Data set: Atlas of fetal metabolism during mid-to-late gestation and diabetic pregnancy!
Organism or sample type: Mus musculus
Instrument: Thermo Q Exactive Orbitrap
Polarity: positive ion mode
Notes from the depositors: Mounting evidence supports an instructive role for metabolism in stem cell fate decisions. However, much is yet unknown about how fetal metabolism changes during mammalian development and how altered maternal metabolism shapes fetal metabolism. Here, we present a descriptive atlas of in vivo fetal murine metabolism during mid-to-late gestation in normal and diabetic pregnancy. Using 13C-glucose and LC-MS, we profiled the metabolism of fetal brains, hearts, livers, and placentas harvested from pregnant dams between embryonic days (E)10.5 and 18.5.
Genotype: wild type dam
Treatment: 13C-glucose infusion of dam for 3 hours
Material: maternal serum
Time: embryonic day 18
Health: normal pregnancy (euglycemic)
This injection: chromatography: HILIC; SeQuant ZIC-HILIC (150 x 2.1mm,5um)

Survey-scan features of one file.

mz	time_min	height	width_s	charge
198.961	16.01	9.7e3	39	-
142.026	16.01	9.6e3	32	-
260.912	16.01	7.7e3	39	-
384.904	16.01	7.5e3	49	-
524.855	16.01	7.2e3	18	-
212.078	16.01	6.1e3	28	-
160.901	16.01	5.6e3	18	-
335.156	16.01	5.6e3	42	-
458.885	16.01	5.6e3	21	-
140.997	16.01	5.4e3	46	-
186.944	16.07	1.4e5	42	1
202.921	16.07	7.6e4	39	-
164.930	16.07	5.6e4	42	-
212.090	16.07	5.5e4	25	-
218.948	16.07	2.4e4	42	-
406.886	16.07	1.6e4	28	-
362.896	16.07	1.5e4	32	-
264.933	16.07	9.4e3	25	-
262.937	16.07	8.4e3	28	-
306.927	16.07	7.2e3	32	-
226.936	16.13	1.1e5	28	1
186.911	16.13	2.6e4	28	-
182.023	16.13	1.8e4	143	-
204.922	16.13	1.1e4	21	-
328.909	16.13	1.1e4	18	-
145.019	16.13	1.0e4	140	-
159.995	16.13	8.6e3	35	-
163.029	16.13	8.0e3	91	-
146.925	16.13	6.6e3	32	-
528.828	16.13	5.9e3	21	-
328.883	16.13	5.9e3	18	-
166.046	16.18	4.7e4	250	-
398.871	16.18	4.1e4	17	-
464.843	16.18	3.6e4	17	-
530.812	16.18	2.8e4	14	-
226.904	16.18	2.3e4	31	-
135.066	16.18	2.1e4	260	-
374.855	16.18	1.9e4	17	-
356.896	16.18	1.6e4	14	-
334.873	16.18	1.3e4	14	-
